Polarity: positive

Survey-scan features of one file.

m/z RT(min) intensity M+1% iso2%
1382.757 17.69 3.5e1 60 -
658.627 17.69 3.1e1 - -
1346.697 17.69 3.1e1 52 -
1217.782 17.69 2.8e1 - -
1314.762 17.70 4.6e1 - -
676.663 17.70 3.4e1 - -
607.596 17.70 3.4e1 - -
1222.763 17.70 3.4e1 - -
678.692 17.70 2.9e1 - -
786.819 17.70 1.9e1 - -
568.576 17.71 4.6e1 - -
536.515 17.71 3.7e1 - -
658.618 17.71 3.4e1 - -
560.511 17.71 3.0e1 - -
1518.700 17.71 2.0e1 - -
584.611 17.71 1.8e1 - -
558.501 17.71 1.3e1 - -
1356.707 17.71 1.1e1 - -
1013.819 17.72 4.5e1 - -
1421.792 17.72 3.3e1 - -
510.499 17.72 3.0e1 - -
663.656 17.72 2.2e1 - -
1194.751 17.72 1.7e1 - -
536.888 17.72 1.5e1 - -
664.673 17.72 3.4e1 - -
1450.724 17.72 3.1e1 - -
1111.790 17.72 2.4e1 - -
1144.751 17.72 2.3e1 - -
705.828 17.72 2.0e1 - -
808.815 17.72 1.8e1 - -
1654.672 17.72 1.8e1 - -
1058.766 17.72 1.7e1 - -
607.609 17.73 3.1e1 - -
630.595 17.73 3.0e1 - -
631.607 17.73 2.6e1 - -
595.593 17.73 2.5e1 - -
1052.845 17.73 2.1e1 - -
659.625 17.73 1.9e1 - -
492.446 17.73 1.6e1 - -
217.108 17.73 1.6e1 - -
540.549 17.74 4.2e1 - -
1021.666 17.74 3.7e1 - -
591.567 17.74 3.2e1 - -
526.535 17.74 3.1e1 - -
595.608 17.74 3.0e1 - -
688.677 17.74 2.8e1 68 -
841.808 17.74 2.5e1 - -
555.566 17.74 2.5e1 - -
304.976 17.74 1.9e1 - -
864.771 17.74 1.7e1 - -
338.335 17.74 1.7e1 - -
1272.734 17.74 1.4e1 - -
602.566 17.75 4.5e1 - -
624.641 17.75 4.4e1 - -
660.639 17.75 4.3e1 - -
650.665 17.75 3.6e1 - -
644.609 17.75 3.3e1 - -
431.921 17.75 3.1e1 - -
534.504 17.75 2.9e1 - -
619.593 17.75 2.8e1 - -
605.592 17.75 2.3e1 - -
421.331 17.75 1.9e1 - -
582.598 17.76 4.5e1 - -
562.534 17.76 4.1e1 - -
690.699 17.76 3.6e1 - -
616.577 17.76 3.4e1 - -
579.568 17.76 2.8e1 - -
508.474 17.76 2.6e1 - -
1045.770 17.76 2.4e1 - -
628.577 17.76 2.4e1 - -
1385.699 17.76 2.3e1 - -
532.484 17.76 2.1e1 - -
605.581 17.76 1.8e1 - -
1521.671 17.76 1.4e1 - -
647.636 17.77 2.7e1 - -
614.563 17.77 2.6e1 - -
512.511 17.77 2.6e1 - -
514.873 17.77 2.0e1 - -
506.466 17.77 1.8e1 - -
780.870 17.77 1.6e1 - -
577.552 17.78 2.2e1 - -
1414.695 17.78 2.2e1 - -
511.511 17.78 1.5e1 - -
588.552 17.78 4.1e1 - -
105.954 17.78 3.2e1 - -
574.528 17.78 3.2e1 - -
197.973 17.78 2.0e1 - -
649.647 17.79 2.9e1 - -
677.655 17.81 3.2e1 - -
102.507 17.82 4.4e1 - -
377.790 17.82 2.7e1 - -
400.801 17.83 3.5e1 - -
240.888 17.83 4.2e1 - -
354.828 17.83 4.1e1 - -
224.989 17.83 3.2e1 - -
124.959 17.83 3.0e1 - -
178.994 17.83 2.7e1 - -
479.710 17.83 2.6e1 - -
108.961 17.83 2.4e1 - -
571.671 17.83 2.2e1 - -
